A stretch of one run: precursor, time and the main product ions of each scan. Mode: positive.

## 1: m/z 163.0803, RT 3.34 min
{"ions": {"75.0232": 101, "105.0332": 553, "106.0392": 65, "133.0013": 101, "139.0510": 49, "147.9972": 89, "149.0627": 83, "163.0764": 999}}

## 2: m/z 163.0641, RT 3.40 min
{"ions": {"105.0326": 999, "128.0522": 470, "135.0490": 397, "139.9639": 265, "139.9828": 617, "149.0679": 441, "155.0003": 235}}

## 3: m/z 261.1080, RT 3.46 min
{"ions": {"81.0353": 79, "84.9581": 71, "149.0642": 115, "160.9930": 91, "215.0190": 65, "256.9414": 68, "261.1107": 999}}

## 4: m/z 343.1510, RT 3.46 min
{"ions": {"105.0349": 288, "106.0324": 26, "107.0396": 38, "109.1013": 17, "116.9447": 20, "149.0546": 19, "163.0760": 999, "164.0770": 159, "172.1088": 22, "178.9955": 22, "189.0174": 27, "202.9079": 19, "215.0193": 21, "218.9113": 24, "220.0327": 23, "227.0928": 15, "239.9873": 20, "252.9238": 22, "253.8817": 21, "256.8959": 22, "262.0243": 16, "265.0064": 18, "265.0793": 17, "277.9412": 27, "283.0215": 41, "285.0669": 21, "298.8756": 15, "299.9662": 22, "318.8840": 19, "319.0577": 31, "333.0873": 18, "334.7778": 20, "341.2624": 31}}

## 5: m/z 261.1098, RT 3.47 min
{"ions": {"131.0382": 71, "141.0217": 68, "160.9927": 59, "162.0479": 114, "163.0322": 65, "178.9422": 59, "190.9625": 65, "194.9631": 62, "196.9951": 77, "211.9372": 52, "213.8995": 83, "224.9198": 80, "236.0454": 74, "261.1102": 999}}

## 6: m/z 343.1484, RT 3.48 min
{"ions": {"105.0332": 188, "132.9677": 38, "134.9212": 32, "149.0622": 46, "150.9830": 42, "163.0743": 999, "163.1641": 20, "164.0795": 110, "167.0368": 18, "192.8820": 21, "198.0647": 23, "219.1342": 24, "219.9731": 24, "220.9598": 18, "229.0308": 24, "232.9105": 22, "284.0299": 17, "285.0006": 22, "297.0313": 17, "299.0813": 24, "299.9155": 23, "302.0759": 39, "309.9208": 23, "321.0586": 33, "327.0083": 27, "335.0609": 30, "341.1204": 24, "341.1696": 27, "341.2718": 42}}

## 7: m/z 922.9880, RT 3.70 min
{"ions": {"159.0233": 63, "212.9163": 108, "229.9223": 191, "236.9607": 80, "243.9465": 106, "245.9418": 120, "247.9351": 226, "250.9077": 120, "258.9609": 119, "291.9323": 70, "319.9297": 106, "320.9149": 115, "321.9259": 174, "337.1000": 67, "342.9227": 209, "360.9377": 67, "361.9432": 80, "411.9447": 72, "431.9441": 126, "433.9376": 154, "513.0433": 72, "522.7605": 74, "545.9459": 106, "563.9636": 193, "564.8455": 67, "565.9625": 358, "656.0037": 67, "657.9617": 89, "677.9770": 612, "678.9741": 109, "746.9772": 65, "769.9789": 115, "789.9274": 217, "789.9913": 999, "791.0006": 213, "807.9818": 100}}

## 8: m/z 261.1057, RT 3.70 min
{"ions": {"145.1138": 51, "179.0040": 60, "197.0096": 60, "215.0281": 60, "215.0930": 60, "227.1686": 78, "232.9718": 75, "234.1030": 107, "261.1097": 999}}

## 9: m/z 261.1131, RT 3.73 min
{"ions": {"105.0345": 70, "121.0250": 62, "121.0850": 65, "131.0084": 82, "201.0456": 93, "203.0636": 45, "215.0317": 48, "243.0099": 45, "243.0805": 48, "249.0429": 104, "250.2356": 124, "261.1100": 999}}

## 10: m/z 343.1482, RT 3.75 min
{"ions": {"86.0969": 21, "105.0335": 233, "106.0356": 38, "132.9650": 20, "163.0255": 24, "163.0756": 999, "163.9338": 18, "164.0775": 170, "202.0066": 26, "215.0202": 24, "218.0724": 25, "238.9981": 18, "251.1063": 35, "255.9569": 19, "259.0869": 22, "266.9032": 20, "267.0155": 40, "289.0190": 18, "306.0478": 24, "306.2079": 25, "322.0833": 33, "332.9680": 31, "336.1030": 41}}

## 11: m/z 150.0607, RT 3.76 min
{"ions": {"105.0319": 999, "106.0377": 328, "116.9617": 129, "135.0939": 139}}

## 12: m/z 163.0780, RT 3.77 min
{"ions": {"77.0375": 75, "79.0215": 58, "105.0317": 590, "106.0380": 41, "140.9782": 53, "141.9829": 46, "145.1064": 87, "148.0577": 75, "152.9815": 41, "163.0752": 999}}

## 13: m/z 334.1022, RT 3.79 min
{"ions": {"79.0221": 20, "89.0588": 20, "105.0330": 91, "123.1199": 21, "133.0185": 18, "134.1007": 29, "144.9129": 32, "149.0597": 999, "150.0643": 159, "151.0710": 51, "160.9884": 26, "163.0714": 18, "166.9990": 17, "179.0106": 54, "183.0167": 21, "190.1288": 37, "196.9798": 23, "197.0115": 36, "214.9122": 19, "215.0231": 16, "215.9874": 22, "219.0912": 26, "227.0130": 16, "238.1602": 39, "285.0227": 18, "289.0554": 16, "291.0118": 21, "300.2338": 19, "303.8115": 26, "313.2124": 23, "321.8721": 20, "330.8688": 16, "331.7860": 17, "334.1025": 70}}

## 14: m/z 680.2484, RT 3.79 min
{"ions": {"84.0450": 23, "245.0768": 30, "253.1435": 27, "254.1667": 24, "271.1635": 20, "285.1212": 17, "289.0789": 24, "337.1029": 473, "337.3365": 20, "338.1069": 88, "339.0965": 26, "345.0055": 25, "351.9947": 26, "365.0068": 30, "365.0676": 26, "365.1350": 999, "365.6681": 22, "366.1375": 251, "367.0926": 22, "367.1369": 20, "378.8496": 24, "389.9099": 22, "404.8150": 26, "420.8426": 39, "468.8495": 29, "469.8100": 19, "472.5105": 42, "474.9797": 20, "484.4504": 28, "507.1913": 23, "511.8883": 26, "539.9167": 20, "599.8748": 35, "604.5224": 22, "631.9946": 39, "648.7649": 22}}

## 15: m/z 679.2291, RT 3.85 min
{"ions": {"149.1362": 20, "194.0772": 27, "225.1674": 24, "243.1026": 18, "285.0975": 19, "301.8766": 25, "303.1869": 19, "308.8018": 23, "317.2095": 29, "337.0530": 23, "337.1048": 510, "338.1079": 83, "339.0919": 21, "339.9442": 28, "365.0457": 24, "365.1353": 999, "366.1382": 242, "367.1398": 28, "368.1617": 19, "389.0362": 24, "411.9087": 24, "415.1946": 24, "422.3929": 25, "430.4905": 21, "440.9728": 24, "448.0916": 23, "468.8746": 21, "477.2064": 23, "497.2385": 28, "518.7195": 25, "559.8535": 38, "599.4421": 19, "622.7590": 20, "626.9817": 27, "643.0747": 32, "657.9635": 20}}

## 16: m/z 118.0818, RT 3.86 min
{"ions": {"94.9440": 999}}

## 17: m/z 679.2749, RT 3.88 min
{"ions": {"121.0666": 27, "135.9678": 31, "194.0439": 29, "215.0262": 40, "243.0847": 28, "285.0704": 34, "285.2694": 30, "287.0558": 43, "292.0959": 28, "305.0378": 36, "313.0522": 24, "324.8824": 25, "337.1051": 586, "338.1057": 206, "339.1094": 36, "348.8566": 30, "365.1352": 999, "366.0818": 24, "366.1382": 142, "367.1433": 31, "397.9090": 41, "469.0099": 30, "479.9890": 39, "489.8536": 31, "507.0765": 27, "511.5904": 28, "516.8430": 25, "530.3813": 33, "567.5757": 28, "596.8175": 24, "598.9543": 30, "628.3610": 34, "636.9525": 30, "638.9132": 28, "649.5354": 24, "671.5558": 25}}

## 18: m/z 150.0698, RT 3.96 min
{"ions": {"105.0316": 999, "122.0231": 145, "146.0292": 131}}

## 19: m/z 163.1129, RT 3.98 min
{"ions": {"105.0335": 999, "105.1119": 140, "107.0484": 211, "128.9655": 195, "134.9781": 180, "139.0114": 195, "163.1130": 945}}

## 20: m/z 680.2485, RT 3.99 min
{"ions": {"136.9203": 27, "160.9874": 26, "228.9095": 19, "240.1470": 23, "241.0086": 23, "252.8204": 33, "337.1043": 540, "338.1042": 53, "348.0077": 20, "364.0404": 24, "365.0255": 23, "365.1359": 999, "365.1836": 25, "365.7338": 21, "366.1364": 157, "368.9885": 25, "386.4115": 19, "412.0863": 32, "435.0222": 19, "449.0473": 39, "469.0114": 25, "478.5396": 26, "489.0057": 19, "490.8971": 22, "504.9356": 25, "505.3310": 45, "510.8838": 24, "544.8021": 20, "563.8440": 33, "574.1526": 38, "579.9401": 19, "590.5705": 27, "591.2844": 34, "608.5151": 28, "640.0688": 29, "645.9659": 25}}

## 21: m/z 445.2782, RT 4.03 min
{"ions": {"102.0571": 133, "120.0808": 81, "135.0073": 74, "171.0512": 81, "197.0056": 110, "205.0092": 91, "217.0220": 123, "233.0306": 91, "233.0848": 145, "237.0524": 103, "268.9619": 81, "278.9819": 81, "291.0107": 65, "301.2344": 68, "303.0709": 78, "307.1669": 136, "312.0639": 74, "322.8704": 68, "334.1057": 78, "338.9887": 68, "345.0670": 68, "347.0219": 120, "353.4156": 81, "364.9630": 84, "372.8797": 65, "381.1429": 94, "381.9534": 94, "388.0220": 65, "395.0044": 65, "395.8749": 91, "403.1128": 100, "414.8409": 65, "423.0114": 65, "441.0753": 110, "443.2511": 68, "445.2786": 999}}

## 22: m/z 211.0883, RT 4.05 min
{"ions": {"105.0345": 348, "106.0440": 64, "124.0174": 38, "149.0582": 999, "150.0623": 139, "163.0460": 49, "164.9995": 49, "167.1393": 62, "172.9522": 41, "184.0407": 60, "196.1341": 49}}

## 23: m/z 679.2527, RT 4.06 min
{"ions": {"135.0721": 34, "163.0750": 36, "209.1093": 30, "211.9335": 24, "256.9985": 33, "261.1775": 25, "313.1008": 31, "322.2129": 33, "337.0497": 55, "337.1056": 798, "338.1085": 38, "339.0890": 30, "361.0028": 27, "365.0978": 53, "365.1357": 999, "366.1411": 305, "392.0771": 24, "433.8794": 28, "446.4039": 37, "451.0078": 28, "463.3529": 24, "478.8434": 26, "479.0267": 28, "480.0553": 26, "480.9985": 25, "527.7803": 36, "534.9874": 37, "548.7422": 30, "556.2103": 40, "585.2720": 27, "602.0421": 33, "638.0388": 40, "654.9607": 28, "655.0657": 28, "657.0192": 25, "661.9570": 40}}

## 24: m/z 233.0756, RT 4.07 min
{"ions": {"84.9583": 24, "105.0332": 155, "106.0400": 26, "124.1203": 33, "145.0775": 28, "168.9791": 32, "179.0051": 39, "197.9846": 46, "200.0608": 54, "209.0630": 54, "215.0202": 46, "215.1533": 25, "218.0728": 93, "233.0790": 999}}

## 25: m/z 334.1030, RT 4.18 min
{"ions": {"89.0397": 48, "105.0319": 131, "106.0374": 32, "107.0724": 39, "133.1006": 28, "136.9281": 31, "149.0591": 999, "150.0622": 259, "155.0157": 27, "160.9927": 31, "191.1445": 34, "192.8877": 23, "215.0208": 66, "231.0551": 23, "233.9859": 44, "244.8573": 44, "253.7323": 37, "257.0211": 38, "264.9372": 41, "282.0525": 70, "282.8880": 34, "292.9800": 31, "296.9760": 37, "301.8650": 25, "304.0191": 38, "310.9075": 41, "311.0675": 32, "312.0139": 34, "315.1063": 27, "317.0443": 27, "318.9101": 49, "319.0982": 24, "321.0008": 37, "329.1210": 45, "334.0987": 114}}

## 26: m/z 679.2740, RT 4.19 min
{"ions": {"97.0583": 29, "121.0198": 22, "125.0569": 40, "147.1149": 21, "149.0968": 22, "176.1058": 28, "241.0111": 31, "269.7610": 26, "285.0695": 25, "320.9535": 33, "328.6906": 32, "337.1019": 523, "338.1078": 197, "344.1568": 22, "357.9551": 24, "365.1359": 999, "365.8018": 25, "366.1378": 178, "367.1279": 27, "368.1371": 33, "373.0743": 37, "402.9240": 23, "412.9978": 38, "417.9374": 28, "430.1738": 22, "438.9900": 26, "495.0350": 23, "517.4731": 23, "528.4255": 25, "534.9480": 22, "544.2112": 22, "601.4440": 25, "603.3699": 24, "641.1158": 29, "642.7948": 28, "648.0095": 27}}

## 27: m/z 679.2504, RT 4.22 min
{"ions": {"152.0450": 27, "164.0656": 46, "182.9366": 37, "183.0984": 21, "225.9093": 24, "267.0578": 22, "307.0359": 21, "329.0583": 25, "334.3067": 22, "337.0361": 30, "337.1062": 440, "338.1043": 109, "362.8260": 27, "365.1367": 999, "366.0645": 32, "366.1353": 335, "367.1467": 25, "379.1596": 23, "382.9290": 42, "383.0641": 40, "403.6950": 32, "404.8002": 31, "431.7998": 24, "459.0733": 25, "464.0636": 31, "501.0114": 23, "505.1203": 34, "537.2214": 25, "541.0410": 25, "565.0971": 28, "572.5287": 38, "600.9504": 23, "619.0090": 32, "658.5369": 40, "666.0640": 24, "677.0225": 25}}

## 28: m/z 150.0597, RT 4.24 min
{"ions": {"99.0036": 220, "105.0317": 999, "108.9026": 154, "114.0479": 308, "146.0308": 220, "150.0625": 712}}

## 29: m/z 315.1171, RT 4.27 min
{"ions": {"105.0343": 104, "117.9973": 10, "124.8447": 14, "148.9892": 15, "149.0604": 999, "150.0628": 133, "210.9254": 12, "215.0178": 11, "233.2334": 13, "269.2320": 13, "270.9221": 14, "281.0176": 11, "290.0396": 12, "305.9774": 12, "313.1890": 10}}

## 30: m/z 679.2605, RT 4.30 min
{"ions": {"131.0878": 27, "149.0644": 32, "163.0758": 27, "294.1932": 36, "303.1590": 32, "324.9019": 30, "328.8767": 36, "337.0244": 32, "337.0634": 32, "337.1054": 482, "338.1105": 181, "343.1682": 33, "365.0728": 38, "365.1364": 999, "365.2061": 32, "366.1366": 290, "366.9928": 38, "367.1341": 34, "410.7904": 30, "428.8849": 33, "454.7985": 41, "468.9977": 27, "491.4599": 60, "492.9109": 44, "493.0910": 34, "535.4894": 33, "539.8336": 37, "559.3027": 34, "583.2316": 32, "584.7217": 30, "619.7592": 29, "620.1187": 44, "629.3718": 37, "637.4010": 27, "656.0829": 27, "663.2868": 29}}

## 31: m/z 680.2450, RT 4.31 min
{"ions": {"115.9587": 56, "127.0189": 23, "186.1361": 30, "210.8575": 22, "215.0220": 23, "243.0954": 31, "299.0087": 36, "307.1822": 38, "313.0990": 25, "315.9296": 23, "337.1064": 564, "338.1099": 90, "365.0282": 23, "365.0605": 33, "365.1366": 999, "366.1419": 151, "367.1505": 35, "408.9409": 35, "435.9408": 32, "444.0912": 38, "448.9696": 24, "486.0776": 27, "486.9504": 30, "499.8290": 21, "505.9759": 21, "520.5172": 19, "533.4977": 22, "541.9756": 32, "564.7903": 22, "576.0536": 23, "587.0830": 31, "596.9549": 21, "605.4508": 29, "610.9536": 22, "612.9985": 22, "622.7751": 21}}

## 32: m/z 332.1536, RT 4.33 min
{"ions": {"105.0321": 148, "123.1173": 26, "149.0591": 999, "150.0623": 127, "163.0754": 34, "177.0912": 33, "189.1224": 27, "206.8629": 26, "217.0145": 23, "235.0871": 26, "246.9801": 23, "266.8853": 26, "270.0183": 46, "273.8995": 23, "277.0318": 20, "289.8752": 38, "308.0250": 39, "317.9453": 30, "332.1572": 32}}

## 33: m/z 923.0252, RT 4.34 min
{"ions": {"145.1011": 82, "159.1241": 69, "233.0896": 82, "244.9179": 86, "245.9364": 92, "247.9333": 294, "248.9163": 116, "254.9733": 157, "277.0047": 65, "319.9355": 102, "321.8756": 84, "321.9264": 243, "335.9484": 73, "337.1045": 283, "360.9298": 77, "365.1317": 104, "391.9313": 73, "433.9419": 82, "451.9487": 126, "453.9478": 173, "469.9308": 67, "514.3024": 65, "545.9547": 69, "565.9628": 277, "623.9704": 73, "656.9553": 77, "657.9720": 173, "668.3461": 82, "677.0009": 71, "677.9800": 602, "769.9559": 92, "779.5591": 77, "789.9215": 73, "789.9897": 999, "791.0047": 155, "920.8164": 108}}

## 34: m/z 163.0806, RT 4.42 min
{"ions": {"105.0336": 999, "105.0620": 265, "107.0472": 159, "116.0572": 182, "116.9491": 212, "128.0517": 295, "130.0780": 227, "139.9752": 212, "140.0446": 303}}

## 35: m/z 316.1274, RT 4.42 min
{"ions": {"95.0484": 12, "99.8558": 12, "105.0342": 123, "149.0591": 999, "150.0625": 136, "151.0656": 24, "163.0755": 13, "174.1358": 13, "245.0055": 13, "270.9290": 16}}

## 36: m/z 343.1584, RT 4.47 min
{"ions": {"95.0491": 31, "99.9875": 35, "101.0759": 41, "105.0305": 196, "106.0363": 30, "123.1179": 35, "135.9277": 34, "149.0566": 34, "153.0247": 37, "153.0459": 38, "163.0382": 34, "163.0756": 999, "163.1119": 38, "164.0761": 271, "165.1660": 27, "177.0002": 23, "193.0123": 32, "197.0141": 27, "212.9987": 32, "215.0192": 31, "225.0094": 32, "228.8839": 39, "240.2311": 53, "241.0263": 25, "241.2329": 35, "293.1055": 51, "303.0815": 28, "310.9219": 42, "326.8914": 27, "334.9231": 35, "341.2083": 51}}

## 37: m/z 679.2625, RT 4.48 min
{"ions": {"77.0039": 29, "105.0360": 31, "143.0542": 29, "197.0112": 25, "236.0977": 40, "252.0943": 23, "276.0944": 26, "293.9986": 21, "311.9159": 26, "337.1031": 583, "338.1088": 129, "353.8240": 50, "365.0667": 27, "365.1356": 999, "365.2536": 25, "366.1371": 191, "367.1418": 37, "437.0873": 21, "450.6781": 34, "477.0611": 28, "486.0756": 23, "493.3895": 42, "521.9114": 37, "526.2429": 34, "530.9752": 28, "531.2205": 32, "549.0161": 24, "562.8311": 28, "567.3125": 26, "572.5157": 29, "573.5148": 24, "583.0510": 25, "593.0912": 21, "598.6647": 29, "608.9694": 24, "657.0505": 23}}

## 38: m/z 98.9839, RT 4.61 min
{"ions": {"98.0593": 107, "98.5102": 126, "98.9835": 999}}

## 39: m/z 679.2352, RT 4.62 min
{"ions": {"117.0712": 30, "136.9312": 37, "139.0508": 28, "142.9521": 27, "235.0156": 29, "319.1863": 30, "337.0355": 26, "337.1034": 633, "338.1089": 171, "339.9974": 35, "352.9631": 30, "358.4444": 30, "362.9822": 28, "365.0674": 72, "365.1365": 999, "366.1346": 340, "370.8239": 27, "398.8286": 28, "402.9542": 28, "407.0546": 40, "414.9601": 36, "483.9751": 35, "484.5894": 37, "493.5047": 29, "515.9276": 38, "520.0414": 32, "539.3696": 26, "545.0301": 28, "545.0952": 38, "556.3796": 26, "598.8148": 36, "619.0735": 28, "620.0219": 29, "627.9971": 36, "664.4278": 27, "677.1094": 28}}

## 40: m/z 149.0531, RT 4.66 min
{"ions": {"105.0337": 999, "117.9332": 66, "128.0413": 60, "131.9267": 39, "132.0051": 64}}

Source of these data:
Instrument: maXis
Study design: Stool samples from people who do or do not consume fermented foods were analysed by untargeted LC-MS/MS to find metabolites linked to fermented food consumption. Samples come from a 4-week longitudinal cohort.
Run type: blank
Dataset: Danone fermentation study
Tags: fecal, fermentation, fermented foods
